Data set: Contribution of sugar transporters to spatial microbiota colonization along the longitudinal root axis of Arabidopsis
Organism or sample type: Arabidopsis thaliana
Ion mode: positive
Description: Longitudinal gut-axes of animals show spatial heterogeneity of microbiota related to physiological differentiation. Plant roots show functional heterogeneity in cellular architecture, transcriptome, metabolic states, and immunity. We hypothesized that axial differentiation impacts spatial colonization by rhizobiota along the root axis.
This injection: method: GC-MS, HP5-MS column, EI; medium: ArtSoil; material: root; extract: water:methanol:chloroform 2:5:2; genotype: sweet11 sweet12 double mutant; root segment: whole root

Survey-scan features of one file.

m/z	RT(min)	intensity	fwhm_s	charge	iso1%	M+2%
141.0	14.01	1.4e3	3	-	-	-
245.0	14.01	1.3e3	3	-	-	-
465.2	14.01	8.6e3	2	1	38	22
257.0	14.01	6.9e3	2	-	-	-
133.0	14.01	6.6e3	3	-	-	-
115.0	14.01	2.7e3	3	-	-	-
303.1	14.01	2.0e3	2	-	-	-
151.0	14.01	1.4e3	2	-	-	-
171.0	14.01	1.3e3	3	-	-	-
189.0	14.02	2.0e3	5	-	-	-
215.0	14.02	1.7e3	2	-	-	-
242.1	14.08	1.6e3	2	-	-	-
160.1	14.08	4.8e3	2	1	20	8
257.1	14.08	1.7e3	3	-	-	-
201.0	14.08	1.6e3	3	-	-	-
262.1	14.08	1.2e3	2	-	-	-
132.1	14.08	7.0e3	2	-	-	-
145.0	14.08	4.2e3	2	-	-	-
129.0	14.09	6.4e3	3	-	-	-
146.1	14.09	3.1e3	3	-	-	-
346.2	14.09	1.9e3	2	-	-	-
159.0	14.09	1.3e3	2	-	-	-
116.0	14.09	2.2e3	4	-	-	-
95.0	14.09	1.5e3	4	-	-	-
218.0	14.09	2.3e3	3	-	-	-
217.1	14.10	5.6e3	3	-	-	-
192.0	14.10	2.5e3	3	-	-	-
111.0	14.10	2.7e3	3	-	-	-
110.0	14.10	2.0e3	3	-	-	-
228.0	14.10	1.3e3	2	-	-	-
194.1	14.10	8.1e3	2	1	24	-
119.1	14.11	5.7e3	3	1	13	-
193.1	14.11	4.0e3	3	-	-	-
191.0	14.11	3.6e3	3	-	-	-
180.0	14.11	1.6e3	3	-	-	-
181.0	14.11	1.4e3	3	-	-	-
179.0	14.11	5.9e3	3	-	-	-
178.0	14.11	3.9e3	3	-	-	-
115.0	14.11	2.7e3	3	-	-	-
96.0	14.11	2.0e3	4	-	-	-
208.0	14.11	1.9e3	3	-	-	-
167.0	14.11	1.5e3	2	-	-	-
104.0	14.11	1.4e3	3	-	-	-
165.0	14.11	2.5e3	2	-	-	-
189.0	14.11	2.3e3	5	-	-	-
91.0	14.11	3.0e3	3	-	-	-
305.0	14.11	1.4e3	4	-	-	-
333.1	14.12	3.7e3	3	1	30	-
254.1	14.12	1.5e3	2	-	-	-
219.0	14.12	1.5e3	4	-	-	-
219.1	14.12	1.5e3	2	-	-	-
292.1	14.12	4.1e3	3	-	-	-
293.0	14.13	1.5e3	3	-	-	-
200.0	14.20	1.4e3	2	-	-	-
174.1	14.20	5.4e3	2	1	22	13
254.1	14.22	2.4e3	2	1	29	-
101.0	14.28	2.7e3	4	-	-	-
205.0	14.28	2.4e3	3	-	-	-
214.0	14.28	1.4e3	3	-	-	-
217.1	14.28	5.7e3	4	-	-	-
204.0	14.28	2.6e3	3	-	-	-
172.0	14.28	2.0e3	3	-	-	-
129.0	14.28	6.9e3	3	-	-	-
117.0	14.28	5.5e3	4	-	-	-
231.1	14.28	3.0e3	2	-	-	-
116.0	14.28	2.4e3	3	-	-	-
133.0	14.29	1.0e4	2	-	-	-
246.1	14.29	4.1e3	4	-	-	-
89.0	14.29	3.7e3	2	-	-	-
143.0	14.29	3.3e3	2	-	-	-
189.0	14.29	2.9e3	3	-	-	-
163.0	14.29	1.7e3	2	-	-	-
200.0	14.29	1.7e3	2	-	-	-
175.9	14.29	1.4e3	2	-	-	-
103.0	14.29	6.3e3	4	-	-	-
218.1	14.29	2.2e3	4	-	-	-
247.1	14.29	2.1e3	5	-	-	-
215.0	14.29	1.3e3	3	-	-	-
275.1	14.32	1.5e3	2	1	26	-
210.9	14.33	1.4e3	2	1	22	-
264.1	14.36	7.2e3	2	1	30	-
279.1	14.36	1.8e3	2	-	-	-
192.0	14.37	1.3e3	3	-	-	-
270.0	14.38	1.8e3	2	-	-	-
159.0	14.38	1.6e3	2	-	-	-
221.1	14.39	1.1e4	2	1	23	14
175.0	14.39	1.5e3	2	-	-	-
271.0	14.39	1.4e3	3	-	-	-
281.0	14.39	4.7e3	2	1	26	17
295.1	14.39	4.6e3	2	1	34	21
242.0	14.39	3.7e3	2	-	-	-
243.1	14.39	1.9e3	2	-	-	-
219.0	14.39	1.8e3	2	-	-	-
355.0	14.39	1.5e3	2	1	38	27
335.1	14.39	2.3e3	2	-	-	-
369.1	14.39	2.1e3	2	-	-	-
208.0	14.39	1.9e3	2	-	-	-
345.1	14.42	2.1e3	3	-	-	-
255.0	14.42	1.3e3	2	-	-	-
195.0	14.42	1.6e3	2	-	-	-
249.0	14.43	4.0e3	2	1	21	-
156.9	14.43	2.9e3	3	-	-	-
389.0	14.43	1.7e3	2	-	-	-
344.1	14.43	1.6e3	2	-	-	-
310.9	14.43	1.6e3	2	-	-	-
156.0	14.43	9.1e3	2	-	-	-
343.0	14.43	3.9e3	2	-	-	-
330.0	14.43	1.4e3	1	-	-	-
313.0	14.43	1.4e3	2	1	35	-
253.0	14.43	3.5e3	2	1	26	-
228.1	14.44	4.6e3	2	1	24	-
213.0	14.44	2.3e3	2	-	-	-
179.0	14.48	3.9e3	2	-	-	-
231.0	14.50	1.2e3	4	-	-	-
173.0	14.50	6.3e3	3	1	20	-
157.0	14.50	4.9e3	2	-	-	-
245.0	14.50	2.0e3	3	-	-	-
316.1	14.51	3.4e3	3	1	32	-
204.1	14.52	3.8e3	2	-	-	-
364.1	14.53	1.8e3	2	-	-	-
277.1	14.53	2.6e3	3	-	-	-
335.1	14.54	1.7e3	2	-	-	-
292.1	14.58	7.4e3	2	1	33	-
275.1	14.59	8.6e3	2	-	-	-
247.1	14.59	6.6e3	2	1	23	15
220.0	14.59	3.8e3	2	-	-	-
276.1	14.59	3.0e3	3	-	-	-
89.0	14.59	2.9e3	4	-	-	-
365.1	14.59	2.4e3	2	-	-	-
221.0	14.59	2.3e3	3	-	-	-
306.1	14.59	1.9e3	2	-	-	-
271.0	14.59	1.4e3	2	-	-	-
305.1	14.59	5.5e3	2	-	-	-
345.0	14.59	1.5e3	2	-	-	-
191.1	14.59	5.9e3	3	1	23	-
129.0	14.59	5.5e3	3	-	-	-
143.0	14.59	4.7e3	2	-	-	-
229.0	14.59	2.7e3	2	-	-	-
141.0	14.59	2.3e3	2	-	-	-
135.0	14.59	2.1e3	3	-	-	-
168.9	14.59	1.6e3	2	-	-	-
361.1	14.59	1.4e3	2	1	20	22
301.0	14.59	1.3e3	3	-	-	-
133.0	14.60	1.1e4	2	-	-	-
174.0	14.60	1.1e4	2	-	-	-
72.0	14.60	1.1e4	2	-	-	-
99.0	14.60	8.8e3	2	-	-	-
204.1	14.60	8.1e3	2	-	-	-
132.0	14.60	7.9e3	2	-	-	-
157.0	14.60	7.9e3	2	-	-	-
117.0	14.60	7.7e3	3	-	-	-
101.0	14.60	7.6e3	2	-	-	-
159.0	14.60	5.5e3	2	-	-	-
115.0	14.60	5.4e3	2	-	-	-
318.1	14.60	4.9e3	1	-	-	-
242.1	14.60	4.9e3	2	-	-	-
288.1	14.60	4.7e3	2	-	-	-
203.1	14.60	4.4e3	2	-	-	-
86.0	14.60	4.1e3	2	-	-	-
84.0	14.60	3.8e3	2	-	-	-
175.0	14.60	3.7e3	2	-	-	-
335.1	14.60	3.7e3	2	-	-	-
319.1	14.60	3.5e3	2	1	31	19
303.1	14.60	3.4e3	2	-	-	-
329.1	14.60	3.3e3	1	-	-	-
199.0	14.60	2.6e3	1	-	-	-
230.1	14.60	2.5e3	2	-	-	-
104.0	14.60	2.2e3	4	-	-	-
85.0	14.60	2.1e3	2	-	-	-
241.0	14.60	1.8e3	2	-	-	-
145.0	14.60	1.8e3	3	-	-	-
98.0	14.60	1.6e3	2	-	-	-
185.0	14.60	1.6e3	2	-	-	-
156.0	14.60	1.5e3	3	-	-	-
163.0	14.60	1.4e3	2	-	-	-
341.1	14.60	1.3e3	2	-	-	-
197.0	14.60	1.3e3	2	-	-	-
258.1	14.60	1.1e4	2	-	-	-
317.1	14.60	9.7e3	1	-	-	-
202.1	14.60	8.5e3	2	-	-	-
116.0	14.60	8.1e3	2	-	-	-
158.0	14.60	5.7e3	2	-	-	-
246.1	14.60	4.9e3	2	-	-	-
102.0	14.60	4.7e3	2	-	-	-
186.1	14.60	4.6e3	2	-	-	-
260.1	14.60	4.4e3	1	-	-	-
315.1	14.60	4.2e3	2	-	-	-
215.1	14.60	4.0e3	2	-	-	-
277.1	14.60	3.4e3	3	-	-	-
302.1	14.60	3.2e3	2	-	-	-
200.1	14.60	3.0e3	2	-	-	-
231.0	14.60	3.0e3	2	-	-	-
257.0	14.60	2.4e3	2	-	-	-
230.0	14.60	2.4e3	2	-	-	-
216.0	14.60	2.4e3	2	-	-	-
114.0	14.60	2.3e3	2	-	-	-
289.1	14.60	2.3e3	2	-	-	-
208.0	14.60	2.2e3	2	-	-	-
142.0	14.60	2.2e3	3	-	-	-
285.0	14.60	2.1e3	2	-	-	-
198.0	14.60	2.1e3	1	-	-	-
155.0	14.60	2.1e3	2	-	-	-
160.0	14.60	2.1e3	2	-	-	-
71.0	14.60	2.0e3	3	-	-	-
144.0	14.60	1.8e3	2	-	-	-
113.0	14.60	1.7e3	4	-	-	-
228.0	14.60	1.7e3	2	-	-	-
214.0	14.60	1.7e3	2	-	-	-
213.0	14.60	1.7e3	2	-	-	-
128.0	14.60	1.5e3	3	-	-	-
161.0	14.60	1.4e3	2	-	-	-
445.1	14.60	1.4e3	1	-	-	-
256.0	14.60	1.3e3	1	-	-	-
259.1	14.60	5.5e3	2	-	-	-
70.0	14.60	3.4e3	2	-	-	-
314.1	14.60	2.6e3	2	-	-	-
118.0	14.60	2.0e3	2	-	-	-
286.0	14.60	1.3e3	1	-	-	-
278.0	14.61	1.4e3	3	-	-	-
364.1	14.62	1.7e3	2	-	-	-
403.2	14.64	4.2e3	2	1	44	26
503.2	14.64	3.7e3	2	-	-	-
504.2	14.64	2.3e3	2	1	53	14
299.1	14.66	1.5e3	2	-	-	-
191.1	14.68	9.4e3	2	1	21	-
249.0	14.74	1.5e3	4	-	-	-
116.0	14.74	7.4e3	2	-	-	-
87.0	14.74	3.7e3	2	-	-	-
448.2	14.74	3.1e3	2	-	-	-
241.0	14.74	2.4e3	3	-	-	-
152.0	14.74	1.9e3	2	-	-	-
280.1	14.74	1.7e3	2	-	-	-
210.1	14.75	1.1e4	2	-	-	-
186.1	14.75	9.2e3	2	-	-	-
169.0	14.75	4.7e3	2	-	-	-
99.0	14.75	3.9e3	2	-	-	-
209.0	14.75	3.3e3	2	-	-	-
261.1	14.75	2.8e3	2	-	-	-
97.0	14.75	2.6e3	3	-	-	-
155.0	14.75	2.5e3	2	-	-	-
257.1	14.75	2.4e3	2	-	-	-
196.0	14.75	2.0e3	2	-	-	-
185.0	14.75	1.9e3	2	-	-	-
393.1	14.75	1.9e3	2	1	41	-
182.0	14.75	1.6e3	2	-	-	-
172.1	14.75	1.1e4	2	-	-	-
343.1	14.75	1.0e4	2	-	-	-
173.0	14.75	9.7e3	2	-	-	-
83.0	14.75	9.4e3	2	-	-	-
366.2	14.75	8.0e3	2	1	31	8
276.1	14.75	7.6e3	2	-	-	-
464.2	14.75	7.4e3	2	1	42	-
128.0	14.75	6.9e3	2	-	-	-
245.1	14.75	6.9e3	2	-	-	-
247.1	14.75	6.4e3	2	-	-	-
270.1	14.75	5.9e3	2	-	-	-
265.1	14.75	5.3e3	2	1	28	28
235.1	14.75	5.1e3	2	1	28	25
331.1	14.75	4.6e3	2	-	-	-
345.1	14.75	4.5e3	2	-	-	-
260.1	14.75	4.3e3	2	-	-	-
390.2	14.75	4.2e3	2	1	42	24
304.1	14.75	3.9e3	2	-	-	-
214.1	14.75	3.8e3	2	-	-	-
88.0	14.75	3.6e3	2	-	-	-
187.0	14.75	3.4e3	2	-	-	-
144.0	14.75	3.3e3	2	-	-	-
303.1	14.75	3.1e3	2	-	-	-
67.0	14.75	3.1e3	3	-	-	-
200.0	14.75	3.0e3	2	-	-	-
70.0	14.75	2.9e3	2	-	-	-
141.0	14.75	2.9e3	2	-	-	-
248.1	14.75	2.8e3	2	-	-	-
61.0	14.75	2.8e3	3	-	-	-
433.2	14.75	2.4e3	2	-	-	-
271.0	14.75	2.3e3	2	-	-	-
176.0	14.75	2.3e3	2	-	-	-
290.1	14.75	2.3e3	2	-	-	-
342.1	14.75	2.2e3	2	-	-	-
71.0	14.75	2.1e3	3	-	-	-
154.0	14.75	1.9e3	2	-	-	-
112.0	14.75	1.9e3	3	-	-	-
434.1	14.75	1.7e3	2	-	-	-
328.1	14.75	1.6e3	2	-	-	-
140.0	14.75	1.5e3	2	-	-	-
337.0	14.75	1.5e3	2	1	35	-
110.0	14.75	1.5e3	3	-	-	-
68.0	14.75	1.4e3	2	-	-	-
212.0	14.75	1.3e3	2	-	-	-
288.0	14.75	1.2e3	2	-	-	-
102.1	14.75	1.1e4	2	-	-	-
114.0	14.75	1.0e4	2	-	-	-
243.1	14.75	1.0e4	2	-	-	-
275.1	14.75	9.9e3	2	-	-	-
175.0	14.75	9.8e3	2	-	-	-
145.0	14.75	8.8e3	2	-	-	-
344.1	14.75	8.6e3	2	-	-	-
202.1	14.75	8.4e3	2	-	-	-
215.1	14.75	7.9e3	2	-	-	-
142.0	14.75	7.9e3	2	-	-	-
115.0	14.75	7.8e3	2	-	-	-
332.1	14.75	7.6e3	2	-	-	-
466.2	14.75	7.5e3	2	1	41	22
256.1	14.75	6.6e3	2	-	-	-
279.1	14.75	6.3e3	2	-	-	-
302.1	14.75	6.2e3	2	-	-	-
333.1	14.75	6.0e3	2	-	-	-
132.0	14.75	5.9e3	3	-	-	-
358.1	14.75	5.4e3	2	-	-	-
268.1	14.75	4.9e3	2	-	-	-
242.1	14.75	4.7e3	2	-	-	-
113.0	14.75	4.4e3	2	-	-	-
228.1	14.75	4.3e3	2	-	-	-
82.0	14.75	4.3e3	2	-	-	-
259.1	14.75	4.0e3	2	-	-	-
84.0	14.75	3.8e3	3	-	-	-
86.0	14.75	3.6e3	2	-	-	-
188.0	14.75	3.5e3	3	-	-	-
334.1	14.75	3.5e3	2	-	-	-
170.0	14.75	3.3e3	2	-	-	-
151.0	14.75	3.2e3	2	-	-	-
240.1	14.75	3.2e3	2	-	-	-
168.0	14.75	2.7e3	2	-	-	-
85.0	14.75	2.7e3	3	-	-	-
359.1	14.75	2.4e3	2	-	-	-
107.0	14.75	2.3e3	3	-	-	-
316.1	14.75	2.3e3	3	-	-	-
554.3	14.75	2.3e3	2	1	57	28
346.1	14.75	2.3e3	2	-	-	-
286.1	14.75	2.2e3	2	-	-	-
389.1	14.75	2.1e3	2	-	-	-
111.0	14.75	1.9e3	3	-	-	-
350.1	14.75	1.8e3	2	-	-	-
98.0	14.75	1.7e3	2	-	-	-
180.0	14.75	1.6e3	2	-	-	-
335.1	14.75	1.6e3	2	-	-	-
449.2	14.75	1.6e3	2	-	-	-
258.0	14.75	1.6e3	2	-	-	-
81.0	14.75	1.5e3	4	-	-	-
272.0	14.75	1.4e3	2	-	-	-
450.1	14.75	1.3e3	2	1	46	-
523.2	14.75	1.3e3	2	-	-	-
330.1	14.76	3.6e3	2	-	-	-
432.2	14.76	2.8e3	2	-	-	-
336.1	14.76	2.6e3	2	-	-	-
198.0	14.76	2.1e3	2	-	-	-
360.1	14.76	2.1e3	2	1	35	-
211.0	14.76	1.9e3	2	-	-	-
254.0	14.76	1.8e3	2	-	-	-
480.2	14.76	1.6e3	2	-	-	-
420.1	14.76	1.6e3	2	-	-	-
422.2	14.76	1.5e3	2	-	-	-
379.1	14.76	1.3e3	2	-	-	-
315.1	14.76	1.3e3	2	-	-	-
146.0	14.80	2.6e3	2	-	-	-
435.2	14.80	1.4e3	2	1	44	-
230.1	14.80	7.9e3	2	-	-	-
128.0	14.80	6.3e3	2	-	-	-
200.1	14.80	3.4e3	2	-	-	-
228.1	14.80	3.0e3	2	-	-	-
176.0	14.80	2.3e3	2	-	-	-
140.0	14.80	2.1e3	2	-	-	-
329.1	14.80	2.0e3	2	-	-	-
434.2	14.80	1.6e3	2	-	-	-
518.2	14.81	2.1e3	1	-	-	-
188.0	14.81	3.4e3	2	-	-	-
273.1	14.81	1.8e3	2	-	-	-
428.1	14.81	1.4e3	2	-	-	-
154.0	14.81	2.9e3	3	-	-	-
303.0	14.82	2.4e3	2	-	-	-
254.0	14.82	1.2e3	2	-	-	-
299.2	14.88	5.1e3	2	-	-	-
300.1	14.88	1.8e3	3	-	-	-
145.0	14.89	1.7e3	4	-	-	-
72.1	14.90	3.2e3	3	-	-	-
292.1	14.90	2.5e3	2	-	-	-
245.1	14.90	1.9e3	2	-	-	-
215.0	14.90	1.6e3	3	-	-	-
273.1	14.90	1.5e3	2	-	-	-
307.1	14.91	8.4e3	2	1	29	-
233.1	14.91	8.1e3	2	-	-	-
89.0	14.91	7.9e3	2	1	14	-
191.0	14.91	7.1e3	2	1	22	15
163.0	14.91	3.7e3	2	-	-	-
190.1	14.91	3.6e3	2	-	-	-
143.0	14.91	3.5e3	2	-	-	-
306.1	14.91	3.4e3	2	-	-	-
172.0	14.91	2.8e3	2	-	-	-
102.0	14.91	2.3e3	3	-	-	-
243.0	14.91	2.3e3	3	-	-	-
186.0	14.91	2.1e3	3	-	-	-
135.0	14.91	1.9e3	4	-	-	-
116.0	14.91	1.9e3	3	-	-	-
337.1	14.91	1.8e3	2	-	-	-
173.0	14.91	1.8e3	3	-	-	-
293.0	14.91	1.8e3	2	-	-	-
242.0	14.91	1.7e3	2	-	-	-
210.1	14.91	1.6e3	2	-	-	-
232.0	14.91	1.6e3	2	-	-	-
302.1	14.91	1.5e3	2	-	-	-
